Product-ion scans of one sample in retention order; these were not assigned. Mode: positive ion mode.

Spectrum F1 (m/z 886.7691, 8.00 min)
70-100%: 886.775
10-30%: 827.582
0-10%: 883.488,828.716,828.681,827.650,827.604,826.646,826.595,824.682,815.699,773.312,703.603,681.615,640.612,198.091,184.072,86.099

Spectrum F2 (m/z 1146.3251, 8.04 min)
70-100%: 1146.326
10-30%: 445.122,429.090,371.102
0-10%: 1137.162,1111.291,1111.254,836.192,651.165,593.154,577.146,519.136,503.130,503.105,369.134,355.068,341.018,281.048,267.000,223.060,221.083

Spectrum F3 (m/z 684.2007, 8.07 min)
70-100%: 684.203
30-70%: 429.089
10-30%: 341.018
0-10%: 682.025,629.977,489.055,427.019,400.986,359.026,355.070,324.991,295.106,281.053,267.001,221.084,207.032,147.066,73.051

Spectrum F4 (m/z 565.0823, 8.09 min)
70-100%: 371.052
10-30%: 329.008,195.037
0-10%: 565.078,353.038,310.996,268.952,116.969

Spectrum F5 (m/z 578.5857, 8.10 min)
70-100%: 578.587
30-70%: 560.574
10-30%: 312.336,284.298,266.282
0-10%: 576.763,116.967,69.076

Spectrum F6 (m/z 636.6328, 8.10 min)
70-100%: 618.615
30-70%: 636.624
10-30%: 264.263
0-10%: 600.594,441.996,282.284,282.277,264.275

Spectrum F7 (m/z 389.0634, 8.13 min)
70-100%: 195.037
30-70%: 116.969
10-30%: 371.057
0-10%: 389.068,152.990,134.979

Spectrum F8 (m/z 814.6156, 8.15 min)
70-100%: 184.073
10-30%: 185.076
0-10%: 779.571,195.039

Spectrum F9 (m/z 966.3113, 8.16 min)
70-100%: 966.311
30-70%: 889.232
10-30%: 878.696,445.125,371.100,355.070,184.074
0-10%: 889.290,838.690,822.753,503.124,429.081,415.033,341.018,281.048,221.091,125.001

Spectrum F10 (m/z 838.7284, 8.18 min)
70-100%: 779.611
30-70%: 655.618
10-30%: 778.606,654.614
0-10%: 836.023

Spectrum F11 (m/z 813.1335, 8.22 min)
70-100%: 618.999
30-70%: 184.076
0-10%: 184.071

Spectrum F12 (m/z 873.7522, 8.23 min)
70-100%: 815.698
10-30%: 873.750,184.073
0-10%: 834.671,815.647,814.567,797.671,632.628

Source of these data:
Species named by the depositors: Homo sapiens/Rattus norvegicus
Study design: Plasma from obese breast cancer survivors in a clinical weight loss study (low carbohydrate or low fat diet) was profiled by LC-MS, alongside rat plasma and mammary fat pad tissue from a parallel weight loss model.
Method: QTOF positive mode
Title: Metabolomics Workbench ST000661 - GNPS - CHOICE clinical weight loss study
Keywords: Metabolomics Workbench, ST000661, MS analysis
